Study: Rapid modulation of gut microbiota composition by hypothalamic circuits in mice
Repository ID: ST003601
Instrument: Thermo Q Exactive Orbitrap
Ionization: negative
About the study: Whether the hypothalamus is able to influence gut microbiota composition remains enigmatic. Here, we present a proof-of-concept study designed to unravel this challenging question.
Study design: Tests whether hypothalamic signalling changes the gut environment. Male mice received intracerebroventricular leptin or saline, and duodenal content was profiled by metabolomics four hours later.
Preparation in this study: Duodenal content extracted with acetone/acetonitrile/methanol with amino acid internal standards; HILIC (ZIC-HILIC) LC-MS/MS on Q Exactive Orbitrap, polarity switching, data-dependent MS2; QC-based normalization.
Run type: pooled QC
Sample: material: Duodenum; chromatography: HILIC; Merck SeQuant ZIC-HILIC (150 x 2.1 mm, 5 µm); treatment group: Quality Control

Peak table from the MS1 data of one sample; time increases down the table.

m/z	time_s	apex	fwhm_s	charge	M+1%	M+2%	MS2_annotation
219.0150	470	1.4e6	62	1	8	-
309.0462	470	1.4e6	16	1	10	-
302.9679	470	7.1e5	13	-	-	-
91.0043	473	1.6e8	29	1	0	1
175.0196	473	1.0e6	23	-	-	-
61.9883	476	5.3e6	16	-	-	-
92.0076	476	3.6e6	23	1	2	-
117.0206	476	1.7e6	23	-	-	-
301.0235	480	7.8e6	10	-	-	-
288.6193	480	2.4e6	13	2	28	-
160.8431	480	1.4e6	10	-	-	-
162.8402	480	1.3e6	10	-	-	-
231.9319	480	1.1e6	16	-	-	-
578.2465	480	7.1e5	13	-	-	-
124.9927	483	1.7e7	17	1	2	5
382.1004	486	1.3e6	13	-	-	-	C14H16N5O8-
854.5944	486	1.0e6	10	1	53	14
826.5615	490	3.4e6	13	1	51	28
91.0044	493	1.4e8	30	-	-	-
215.1405	493	6.8e5	10	-	-	-
300.1927	496	1.9e6	13	1	15	-
830.5926	496	1.6e6	20	1	50	18	PC 36:2, C44H84NO8P [M+HCOO]-
179.0570	496	1.1e6	20	1	7	-
225.0620	496	1.1e6	16	1	8	-
164.0727	500	5.6e6	13	-	-	-
802.5625	500	4.3e6	13	1	47	18	PC 34:2, C42H80NO8P [M+HCOO]-
157.0378	506	1.3e7	9	-	-	-
194.1042	509	4.5e7	12	1	7	1
61.9882	509	1.3e6	12	-	-	-
184.0753	509	7.0e5	16	-	-	-
89.0251	512	4.1e6	29	-	-	-
130.0885	512	3.3e6	9	-	-	-
266.0878	512	1.2e6	12	1	10	5
105.0204	515	2.4e6	16	1	3	-
286.1770	515	1.6e6	13	1	13	-
371.2300	515	1.3e6	13	-	-	-
140.9873	515	8.5e5	19	-	-	-
61.9883	519	5.6e6	19	-	-	-
364.1879	519	1.7e6	13	-	-	-
283.0781	519	1.6e6	10	1	8	-
91.0013	519	1.0e6	25	-	-	-
132.8691	519	8.9e5	10	-	-	-
254.0154	519	8.4e5	10	-	-	-
201.1252	522	4.5e6	13	1	8	-
288.6193	522	1.1e6	16	2	32	-
747.5668	525	6.8e6	13	1	43	10
437.2172	525	9.4e5	20	1	19	31
401.2407	525	9.2e5	16	1	19	-
330.2034	525	9.1e5	32	-	-	-
235.0727	525	9.0e5	10	-	-	-
387.2249	525	6.9e5	13	-	-	-
167.0221	528	5.3e7	10	1	6	-
202.9984	528	2.7e6	10	-	-	-
737.5385	528	1.5e6	13	1	47	39
366.1803	528	7.6e5	16	1	19	23
168.0194	528	7.0e5	10	-	-	-
80.9753	532	1.3e7	10	-	-	-
175.0257	532	7.4e6	49	1	6	1	C6H7O6-
226.9969	532	2.7e6	58	1	6	-
203.0833	532	1.8e6	10	-	-	-
235.1090	532	1.4e6	10	-	-	-
578.3021	532	8.0e5	10	-	-	-
256.0595	535	3.1e7	13	1	8	31
217.0489	535	2.2e7	13	1	6	33
414.2358	535	4.0e6	13	-	-	-	C18H32N5O6-
357.0892	535	1.3e6	26	1	15	6
181.0727	535	9.8e5	13	-	-	-
555.3060	538	8.8e5	10	-	-	-
80.9753	541	3.3e7	20	1	2	56
296.6171	541	3.1e7	13	2	30	-
558.3341	541	7.9e6	13	1	28	-
594.2414	541	7.8e6	13	1	30	9
568.3627	541	3.5e6	13	-	-	-	LPC 18:0, C26H54NO7P [M+HCOO]-
297.6150	541	1.9e6	13	-	-	-
556.3184	541	1.5e6	13	1	30	-
566.3475	541	7.0e5	13	-	-	-
530.3014	545	2.3e7	10	1	23	28
540.3296	545	9.9e6	13	1	28	-	LPC 16:0, C24H50NO7P [M+HCOO]-
231.1353	545	2.1e6	13	-	-	-
267.1114	545	8.4e5	13	-	-	-
80.9753	548	4.6e7	16	1	1	39
70.9461	548	2.7e6	20	-	-	-
218.9657	548	2.3e6	33	-	-	-
140.9771	548	1.8e6	16	-	-	-
72.9433	548	1.7e6	13	-	-	-
142.9740	548	1.6e6	16	-	-	-
87.9732	548	1.6e6	16	-	-	-
195.9768	548	1.3e6	16	-	-	-
193.9797	548	1.0e6	16	-	-	-
89.9704	548	9.4e5	20	-	-	-
220.9628	548	7.5e5	29	-	-	-
217.0488	551	1.8e7	10	1	6	33
245.0433	551	5.1e6	13	1	7	30
110.9771	551	3.6e6	10	-	-	-
208.9352	551	2.8e6	10	-	-	-
148.0450	551	1.4e6	13	-	-	-
265.1191	551	1.3e6	13	-	-	-
130.9585	551	9.9e5	13	-	-	-
210.9322	551	9.9e5	10	-	-	-
221.9033	551	7.8e5	45	-	-	-
